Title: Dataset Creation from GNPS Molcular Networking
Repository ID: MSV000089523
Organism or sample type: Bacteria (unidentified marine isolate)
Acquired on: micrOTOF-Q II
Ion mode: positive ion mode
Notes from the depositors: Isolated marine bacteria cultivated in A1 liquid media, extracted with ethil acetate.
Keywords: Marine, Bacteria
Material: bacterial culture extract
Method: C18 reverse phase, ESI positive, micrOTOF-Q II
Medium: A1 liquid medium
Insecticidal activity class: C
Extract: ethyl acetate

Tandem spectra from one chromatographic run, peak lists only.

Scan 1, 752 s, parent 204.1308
# Moderate
92.930 / 114.995 / 131.055 / 147.072 / 147.159
# Major
91.049 / 92.020 / 105.063 / 107.045 / 107.082 / 116.060 / 117.063 / 118.068 / 119.053 / 130.062 / 159.058

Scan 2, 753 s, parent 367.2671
# Major
91.046 / 96.040 / 105.043 / 111.050 / 117.090 / 121.077 / 125.032 / 125.083 / 143.043 / 248.086 / 250.136 / 263.082 / 264.081 / 270.069 / 270.142 / 271.083 / 278.073 / 278.188 / 285.122 / 290.050 / 291.072 / 293.085 / 302.145 / 306.127 / 307.345 / 309.091 / 319.129 / 320.132 / 326.219 / 333.220 / 336.229 / 347.049 / 349.099 / 352.102 / 365.162 / 365.271

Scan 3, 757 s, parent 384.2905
# Minor
94.061 / 96.043 / 99.074 / 107.095 / 116.110 / 118.118 / 119.039 / 153.055 / 154.081 / 175.145 / 245.097 / 258.141 / 260.206 / 284.134 / 314.067 / 316.123 / 320.129 / 324.075 / 334.173 / 348.199 / 352.178 / 353.093 / 354.099 / 355.126 / 362.218 / 365.118 / 366.181 / 369.115
# Moderate
98.095 / 272.096 / 309.232 / 368.261 / 382.440
# Major
117.088 / 367.270 / 382.307

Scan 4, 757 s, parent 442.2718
# Minor
91.048 / 98.093 / 99.102 / 100.067 / 102.079 / 189.058 / 261.084 / 272.052 / 284.118 / 292.128 / 295.158 / 298.098 / 308.104 / 309.117 / 310.144 / 336.082 / 366.140 / 381.261 / 387.406 / 397.146 / 397.325 / 408.267 / 410.181 / 411.654 / 414.243 / 415.271 / 423.189 / 424.139 / 426.285 / 427.293
# Moderate
301.127 / 380.329 / 440.168 / 440.281
# Major
300.132 / 442.265

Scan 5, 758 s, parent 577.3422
# Moderate
97.059 / 111.039 / 121.024 / 124.091 / 130.066 / 138.082 / 152.056 / 154.061 / 250.076 / 259.197 / 261.129 / 277.221 / 287.145 / 298.124 / 331.153 / 333.092 / 397.215 / 424.274 / 443.139 / 462.274 / 483.173 / 494.098 / 496.728 / 506.227 / 521.332 / 557.249 / 559.116 / 561.328
# Major
110.066 / 122.067 / 123.075 / 281.104 / 283.128 / 559.320 / 560.341 / 575.269

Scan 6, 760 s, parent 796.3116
# Moderate
109.071 / 130.040 / 183.087 / 316.145 / 324.221 / 339.160 / 361.181 / 374.152 / 378.169 / 384.132 / 385.285 / 411.118 / 414.310 / 431.220 / 446.252 / 449.187 / 462.222 / 473.143 / 476.153 / 496.195 / 526.192 / 685.202 / 765.288
# Major
137.100 / 257.087 / 327.156 / 344.099 / 345.140 / 362.226 / 416.320 / 423.222 / 438.254 / 487.187 / 732.344 / 733.299 / 796.304

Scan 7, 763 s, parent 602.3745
# Moderate
97.094 / 99.040 / 123.076 / 125.095 / 133.083 / 251.049 / 259.164 / 270.095 / 273.083 / 274.125 / 275.103 / 288.172 / 297.100 / 298.118 / 300.114 / 325.111 / 352.300 / 395.313 / 408.124 / 435.283 / 455.243 / 479.296 / 480.135 / 569.330 / 571.206 / 578.970 / 584.251 / 600.269
# Major
303.171 / 347.214 / 379.106 / 391.231 / 567.345 / 568.344 / 585.357 / 602.370

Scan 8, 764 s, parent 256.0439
# Moderate
113.052 / 115.120 / 123.962 / 235.757
# Major
92.044 / 95.056 / 99.039 / 100.010 / 103.047 / 104.049 / 105.029 / 106.063 / 109.086 / 110.007 / 111.008 / 112.948 / 119.061 / 121.069 / 123.081 / 125.007 / 128.056 / 136.047 / 144.005 / 145.076 / 165.060 / 243.003 / 253.728

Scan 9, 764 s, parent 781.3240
# Moderate
117.079 / 274.106 / 299.209 / 344.003 / 356.127 / 381.209 / 383.222 / 427.227 / 460.146 / 492.182 / 493.173 / 506.130 / 570.112 / 605.206 / 608.265 / 664.282 / 721.308 / 751.628 / 765.223
# Major
294.106 / 308.150 / 313.136 / 328.151 / 395.316 / 397.200 / 428.255 / 454.265 / 455.268 / 498.157 / 613.323 / 657.285 / 717.323 / 718.319 / 719.312 / 720.329 / 781.314

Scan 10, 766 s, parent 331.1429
# Moderate
47.051 / 91.050 / 96.039 / 98.070 / 103.076 / 105.066 / 106.061 / 116.058 / 117.055 / 118.051 / 120.076 / 123.062 / 140.044 / 142.066 / 143.066 / 162.053 / 168.066 / 196.093 / 258.113 / 261.132 / 269.105 / 274.134 / 275.185 / 288.193 / 293.811 / 295.212 / 296.128 / 300.082 / 312.153 / 313.075 / 313.176 / 315.155 / 316.135 / 329.177
# Major
115.055 / 195.092

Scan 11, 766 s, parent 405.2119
# Moderate
102.090 / 103.047 / 106.018 / 109.122 / 112.082 / 117.067 / 125.055 / 142.074 / 149.108 / 286.164 / 294.186 / 301.185 / 302.107 / 317.089 / 327.175 / 330.251 / 340.179 / 351.137 / 356.093 / 378.295
# Major
95.046 / 105.068 / 110.060 / 118.066 / 129.062 / 141.080 / 248.869 / 273.094 / 276.156 / 287.113 / 291.159 / 307.134 / 368.247 / 387.389 / 389.250 / 403.229

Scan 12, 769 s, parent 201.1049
# Moderate
92.054 / 102.047 / 104.053 / 105.042 / 109.032 / 115.059 / 117.055 / 119.130 / 132.046 / 142.061 / 157.095 / 158.088 / 186.071
# Major
91.037 / 103.050 / 107.045 / 118.043 / 119.034 / 120.042 / 121.032 / 130.053 / 131.054

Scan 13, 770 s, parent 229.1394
# Moderate
95.995 / 116.026 / 117.101 / 134.005 / 138.984 / 145.071 / 167.918
# Major
91.047 / 95.041 / 107.057 / 108.076 / 108.972 / 109.079 / 110.018 / 112.058 / 115.050 / 121.096 / 122.000 / 123.010 / 124.026 / 124.997 / 135.089 / 159.052 / 166.997

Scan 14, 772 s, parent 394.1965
# Minor
99.095 / 105.067 / 107.082 / 109.097 / 119.083 / 121.095 / 123.080 / 131.083 / 133.098 / 147.108 / 150.125 / 206.193 / 381.299
# Moderate
126.125 / 145.099 / 380.292
# Major
98.093

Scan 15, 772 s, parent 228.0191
# Minor
134.977 / 154.846
# Moderate
91.955 / 93.051 / 94.988 / 96.000 / 98.000 / 108.147 / 120.062 / 121.075 / 124.993 / 126.987 / 133.076 / 139.054 / 139.972 / 152.050 / 153.092 / 153.983 / 165.025 / 166.988 / 180.033 / 184.023 / 198.069 / 203.842 / 212.974
# Major
94.071 / 95.043 / 97.006 / 107.054 / 108.058 / 109.064 / 122.004 / 123.013 / 135.094 / 142.978 / 213.108

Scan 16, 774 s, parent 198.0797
# Minor
122.965 / 140.044 / 189.823
# Moderate
92.042 / 98.052 / 126.047 / 154.117 / 155.057
# Major
112.037 / 113.043 / 128.058

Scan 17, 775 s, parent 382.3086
# Minor
99.110 / 105.073 / 110.013 / 110.056 / 118.062 / 120.036 / 123.040 / 129.063 / 133.083 / 145.035 / 150.119 / 178.074 / 259.165 / 268.106 / 273.193 / 277.028 / 284.119 / 301.126 / 302.089 / 309.228 / 317.143 / 322.146 / 323.201 / 338.275 / 339.155 / 340.289 / 362.242 / 363.127 / 364.128 / 366.117 / 367.263 / 380.253 / 380.804
# Moderate
98.091 / 117.085
# Major
382.307

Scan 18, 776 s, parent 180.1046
# Minor
116.963
# Moderate
105.126 / 132.985 / 135.165
# Major
91.051 / 94.037 / 97.074 / 103.050 / 104.051 / 105.055 / 106.083 / 108.061 / 110.053 / 117.056 / 118.082 / 119.058 / 121.062 / 124.070 / 132.041 / 133.044 / 134.063 / 139.010

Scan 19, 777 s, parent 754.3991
# Minor
108.061 / 112.079 / 129.107 / 130.071 / 156.126 / 266.065 / 281.089 / 286.121 / 292.129 / 299.128 / 343.197 / 344.118 / 348.113 / 354.212 / 363.122 / 365.201 / 368.124 / 383.222 / 398.334 / 400.213 / 409.333 / 413.165 / 417.212 / 419.134 / 484.168 / 507.135 / 535.305 / 540.217 / 618.747 / 690.405 / 694.938 / 752.343
# Moderate
155.113 / 397.323
# Major
396.326 / 754.391

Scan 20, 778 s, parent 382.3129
# Moderate
91.052 / 93.050 / 95.084 / 110.069 / 115.077 / 117.092 / 121.083 / 130.059 / 145.133 / 146.069 / 151.063 / 169.073 / 257.113 / 265.084 / 282.115 / 285.137 / 319.285 / 324.073 / 329.177 / 330.233 / 333.061 / 339.202 / 344.186 / 347.193 / 350.267 / 353.128 / 362.134 / 363.139 / 363.217 / 364.313 / 365.152 / 368.081
# Major
98.093 / 367.275 / 380.164 / 380.276

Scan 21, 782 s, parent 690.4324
# Moderate
125.099 / 139.055 / 215.132 / 260.173 / 293.079 / 293.215 / 299.114 / 303.175 / 321.129 / 327.128 / 328.182 / 331.123 / 333.204 / 345.170 / 361.212 / 369.079 / 375.100 / 379.103 / 397.323 / 404.290 / 414.229 / 415.204 / 423.227 / 435.291 / 478.231 / 512.273 / 555.190 / 563.267 / 655.380 / 656.401 / 674.390 / 688.407
# Major
396.322 / 398.338 / 399.343 / 673.419

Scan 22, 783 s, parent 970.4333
# Moderate
97.066 / 137.150 / 272.069 / 304.165 / 321.082 / 341.112 / 343.160 / 344.160 / 346.102 / 357.174 / 357.307 / 362.148 / 367.183 / 381.176 / 390.236 / 468.172 / 469.195 / 474.132 / 475.151 / 486.338 / 489.110 / 492.164 / 516.155 / 535.512 / 551.292 / 552.265 / 553.498 / 554.227 / 587.151 / 597.222 / 624.354 / 689.312 / 701.182
# Major
355.163 / 356.165 / 970.421

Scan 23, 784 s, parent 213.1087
# Minor
99.067
# Moderate
90.981 / 91.053 / 96.038 / 97.999 / 98.059 / 101.024 / 107.069 / 110.936 / 116.000 / 116.054 / 117.047 / 118.075 / 138.964 / 142.100 / 153.081
# Major
103.052 / 104.047 / 105.030 / 115.053

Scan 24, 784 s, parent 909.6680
# Moderate
136.092 / 263.124 / 271.114 / 288.137 / 300.701 / 309.189 / 321.052 / 326.072 / 352.000 / 376.156 / 400.359 / 407.262 / 425.275 / 437.125 / 445.014 / 469.173 / 471.175 / 474.193 / 495.202 / 516.231 / 524.155 / 542.144 / 579.239 / 588.203 / 591.277 / 602.189 / 624.253 / 691.286 / 727.466 / 732.403 / 738.143 / 770.229 / 797.328 / 826.631
# Major
398.334 / 399.340

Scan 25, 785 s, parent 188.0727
# Minor
89.045 / 90.041 / 92.049 / 105.054 / 116.049 / 116.093 / 119.048 / 120.001 / 131.078 / 132.060 / 135.015 / 141.069 / 144.050 / 144.123 / 145.055 / 146.062 / 147.078 / 148.040 / 169.087
# Moderate
104.049 / 115.055 / 128.049 / 130.059 / 133.052 / 160.080 / 188.076
# Major
102.044 / 103.043 / 117.056 / 129.054

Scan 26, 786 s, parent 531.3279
# Minor
105.066 / 129.066 / 285.111 / 287.149 / 288.168 / 290.173 / 291.085 / 300.109 / 302.190 / 303.173 / 313.058 / 329.208 / 343.208 / 344.222 / 345.232 / 346.147 / 355.221 / 371.238 / 392.294 / 401.267 / 473.270 / 487.294 / 488.314 / 503.352 / 514.312 / 515.293 / 518.323 / 528.576 / 529.169
# Moderate
98.091 / 289.162 / 301.168 / 516.305 / 517.314
# Major
529.337 / 531.334

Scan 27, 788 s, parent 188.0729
# Minor
101.035 / 105.055 / 116.051 / 118.051 / 127.035 / 143.072 / 145.062 / 146.058
# Moderate
103.043 / 104.047 / 130.063 / 133.047 / 160.075 / 188.071
# Major
102.044 / 117.056 / 128.046 / 129.054

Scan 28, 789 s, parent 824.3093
# Moderate
95.081 / 97.073 / 109.089 / 141.086 / 257.106 / 275.137 / 309.151 / 318.090 / 364.125 / 366.190 / 398.340 / 405.184 / 408.104 / 412.332 / 417.160 / 430.164 / 437.252 / 450.038 / 450.200 / 473.291 / 485.229 / 489.099 / 524.093 / 546.344 / 567.279 / 568.261 / 577.665 / 614.263 / 631.828 / 689.312 / 762.313
# Major
110.109 / 327.172 / 760.291 / 761.310 / 824.307

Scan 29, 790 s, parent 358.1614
# Moderate
89.036 / 91.047 / 96.051 / 103.053 / 106.032 / 111.038 / 120.062 / 123.072 / 124.089 / 129.065 / 133.054 / 146.065 / 178.055 / 256.193 / 260.126 / 267.154 / 287.177 / 293.163 / 296.086 / 299.090 / 305.251 / 312.209 / 314.131 / 314.240 / 315.156 / 318.154 / 325.192 / 339.204 / 355.344
# Major
105.070 / 117.029 / 119.046 / 121.062 / 330.225 / 356.174 / 356.271

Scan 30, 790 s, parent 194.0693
# Moderate
93.055 / 103.048 / 109.006 / 111.085 / 135.057 / 153.035
# Major
91.057 / 94.064 / 97.001 / 104.061 / 106.071 / 107.048 / 109.069 / 120.044 / 122.086 / 123.011 / 125.052 / 132.075 / 133.071 / 137.010

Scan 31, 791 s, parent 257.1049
# Minor
91.050 / 95.050 / 96.034 / 96.100 / 103.919 / 105.068 / 106.019 / 115.052 / 116.047 / 119.113 / 120.044 / 131.074 / 133.070 / 138.044 / 141.108 / 142.068 / 144.057 / 149.083 / 154.008 / 157.052 / 158.081 / 166.000 / 187.038 / 194.923 / 214.069 / 240.737 / 255.139
# Moderate
104.047 / 107.050 / 117.061 / 118.059 / 122.080 / 130.058 / 135.089
# Major
103.054 / 257.105

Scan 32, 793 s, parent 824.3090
# Major
267.112 / 304.151 / 317.109 / 327.173 / 340.158 / 366.263 / 375.008 / 376.082 / 393.214 / 394.317 / 395.171 / 396.349 / 397.189 / 399.151 / 400.147 / 412.164 / 420.201 / 424.215 / 429.218 / 433.273 / 451.172 / 455.177 / 467.291 / 476.202 / 569.245 / 582.766 / 614.242 / 627.071 / 657.388 / 697.293 / 717.335 / 746.294 / 753.861 / 760.301 / 761.327 / 824.297

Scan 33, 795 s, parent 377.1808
# Major
101.059 / 102.062 / 105.067 / 112.064 / 117.065 / 119.081 / 122.057 / 133.062 / 137.099 / 142.064 / 143.083 / 147.086 / 169.074 / 265.054 / 266.103 / 273.230 / 292.098 / 293.156 / 294.055 / 311.206 / 317.210 / 319.144 / 320.261 / 330.198 / 332.210 / 337.160 / 341.224 / 345.171 / 347.161 / 350.097 / 358.243 / 359.134 / 360.135 / 362.268 / 375.167 / 375.308

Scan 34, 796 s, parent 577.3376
# Minor
95.004 / 107.094 / 111.057 / 119.074 / 122.066 / 188.049 / 253.041 / 266.095 / 275.114 / 277.214 / 278.233 / 279.218 / 284.108 / 294.105 / 296.141 / 297.096 / 305.106 / 321.111 / 323.189 / 330.108 / 351.148 / 356.165 / 370.138 / 399.361 / 416.084 / 436.116 / 445.336 / 546.334 / 547.239 / 559.343 / 575.333
# Moderate
110.067 / 123.074 / 124.086 / 283.120
# Major
577.339

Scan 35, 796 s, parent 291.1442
# Minor
105.011 / 194.139 / 274.853 / 275.178 / 281.913
# Moderate
93.061 / 94.036 / 95.085 / 101.051 / 106.983 / 108.086 / 120.096 / 128.057 / 131.069 / 132.047 / 137.046 / 143.076 / 172.124 / 208.045 / 214.185 / 261.139 / 262.058 / 263.057 / 276.130 / 277.025
# Major
99.040 / 274.137 / 289.166

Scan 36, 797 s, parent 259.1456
# Minor
108.080 / 122.072 / 128.061 / 143.069 / 153.076 / 182.084 / 191.075 / 213.054 / 256.726
# Moderate
91.047 / 95.051 / 96.061 / 103.048 / 106.083 / 109.096 / 115.053 / 116.047 / 117.055 / 119.059 / 120.092 / 121.068 / 123.076 / 135.087 / 136.112 / 141.061 / 144.098 / 145.074 / 158.085 / 165.056 / 244.104 / 257.095
# Major
259.143

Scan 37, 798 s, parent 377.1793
# Moderate
98.059 / 103.066 / 106.091 / 110.047 / 110.996 / 143.071 / 162.081 / 174.047 / 224.933 / 253.197 / 258.081 / 260.100 / 265.190 / 271.105 / 281.082 / 284.068 / 285.121 / 286.094 / 289.122 / 303.071 / 307.029 / 319.129 / 332.126 / 335.183 / 343.202 / 345.153 / 346.672 / 358.135 / 359.113
# Major
101.057 / 102.061 / 130.061 / 266.159 / 267.170 / 340.153 / 375.221

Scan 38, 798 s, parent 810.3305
# Moderate
97.075 / 110.099 / 112.018 / 122.096 / 127.120 / 129.049 / 141.065 / 270.114 / 281.176 / 299.177 / 301.151 / 302.150 / 304.099 / 305.111 / 328.173 / 345.150 / 352.194 / 367.160 / 368.201 / 372.145 / 412.192 / 431.114 / 437.191 / 474.180 / 475.169 / 538.286 / 584.278 / 600.270 / 601.264 / 620.207 / 749.318
# Major
327.169 / 746.329 / 747.336 / 748.339 / 810.328

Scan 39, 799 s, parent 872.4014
# Moderate
95.057 / 107.060 / 108.042 / 117.068 / 146.085 / 148.003 / 177.087 / 282.135 / 287.157 / 314.138 / 315.157 / 320.136 / 337.216 / 342.973 / 343.140 / 395.105 / 400.145 / 475.141 / 480.177 / 485.162 / 502.103 / 502.238 / 503.271 / 505.229 / 600.345 / 601.341 / 629.364 / 645.309 / 650.302 / 666.182 / 683.271 / 803.377 / 808.390 / 809.412 / 811.406
# Major
810.400

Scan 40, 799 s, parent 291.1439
# Minor
98.897
# Moderate
96.994 / 98.946 / 105.066 / 109.047 / 110.027 / 111.041 / 128.066 / 128.976 / 130.067 / 131.133 / 148.081 / 155.086 / 239.119 / 248.127 / 257.104 / 257.988 / 260.045 / 262.110 / 265.128 / 272.109 / 275.038 / 280.887 / 288.891
# Major
99.042 / 100.042 / 115.065 / 129.064 / 274.127 / 275.145 / 289.149
